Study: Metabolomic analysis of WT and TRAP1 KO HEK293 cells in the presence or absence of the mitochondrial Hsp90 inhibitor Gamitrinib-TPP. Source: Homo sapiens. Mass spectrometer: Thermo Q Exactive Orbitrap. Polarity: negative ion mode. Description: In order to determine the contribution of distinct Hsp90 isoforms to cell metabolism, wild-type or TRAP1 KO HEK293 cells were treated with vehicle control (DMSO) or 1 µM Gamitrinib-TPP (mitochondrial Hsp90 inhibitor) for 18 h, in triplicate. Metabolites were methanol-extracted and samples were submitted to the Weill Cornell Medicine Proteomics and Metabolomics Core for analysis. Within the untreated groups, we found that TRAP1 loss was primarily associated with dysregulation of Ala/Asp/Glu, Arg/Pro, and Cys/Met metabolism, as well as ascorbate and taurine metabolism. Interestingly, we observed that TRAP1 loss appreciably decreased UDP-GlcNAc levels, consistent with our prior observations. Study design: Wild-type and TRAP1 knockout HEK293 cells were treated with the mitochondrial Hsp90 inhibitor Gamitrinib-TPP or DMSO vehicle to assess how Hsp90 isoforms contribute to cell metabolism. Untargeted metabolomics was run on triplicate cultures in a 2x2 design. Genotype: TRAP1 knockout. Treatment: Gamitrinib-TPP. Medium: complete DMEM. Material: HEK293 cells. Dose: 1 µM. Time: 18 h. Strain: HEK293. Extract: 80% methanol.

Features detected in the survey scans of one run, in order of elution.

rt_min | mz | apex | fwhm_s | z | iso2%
11.82 | 317.039 | 7.1e4 | 6 | - | -
11.82 | 225.987 | 6.5e4 | 9 | - | -
11.82 | 138.031 | 6.4e4 | 40 | - | -
11.82 | 311.169 | 5.0e4 | 30 | - | -
11.82 | 195.906 | 4.1e4 | 28 | - | -
11.82 | 279.083 | 3.9e4 | 12 | - | -
11.82 | 269.941 | 3.9e4 | 25 | - | -
11.82 | 514.064 | 3.8e4 | 5 | - | -
11.82 | 306.995 | 3.7e4 | 12 | - | -
11.82 | 139.999 | 3.6e4 | 17 | - | -
11.82 | 265.148 | 3.6e4 | 32 | - | -
11.82 | 204.034 | 3.5e4 | 10 | - | -
11.82 | 128.073 | 3.5e4 | 23 | - | -
11.82 | 339.200 | 3.4e4 | 11 | - | -
11.82 | 201.077 | 2.6e4 | 10 | - | -
11.82 | 202.026 | 2.6e4 | 9 | - | -
11.84 | 382.550 | 3.7e5 | 12 | 2 | -
11.84 | 275.089 | 3.0e5 | 13 | - | -
11.84 | 323.047 | 1.6e5 | 11 | - | -
11.84 | 132.070 | 1.2e5 | 9 | - | -
11.84 | 154.051 | 6.4e4 | 47 | - | -
11.84 | 280.020 | 5.3e4 | 10 | - | -
11.84 | 339.022 | 4.2e4 | 5 | - | -
11.84 | 216.013 | 4.1e4 | 14 | - | -
11.84 | 241.012 | 3.9e4 | 11 | - | -
11.84 | 233.155 | 3.5e4 | 37 | - | -
11.84 | 148.015 | 3.1e4 | 14 | - | -
11.84 | 149.061 | 2.7e4 | 6 | - | -
11.84 | 144.041 | 2.5e4 | 22 | - | -
11.86 | 132.034 | 2.7e5 | 14 | - | -
11.86 | 250.031 | 2.2e5 | 15 | - | -
11.86 | 136.991 | 1.9e5 | 438 | - | -
11.86 | 120.020 | 6.3e4 | 34 | - | -
11.86 | 91.030 | 5.8e4 | 15 | - | -
11.86 | 132.040 | 5.5e4 | 12 | - | -
11.86 | 766.120 | 4.9e4 | 11 | - | -
11.86 | 120.032 | 3.4e4 | 11 | - | -
11.86 | 217.008 | 3.0e4 | 7 | - | -
11.86 | 93.009 | 2.9e4 | 11 | - | -
11.86 | 216.088 | 2.5e4 | 13 | - | -
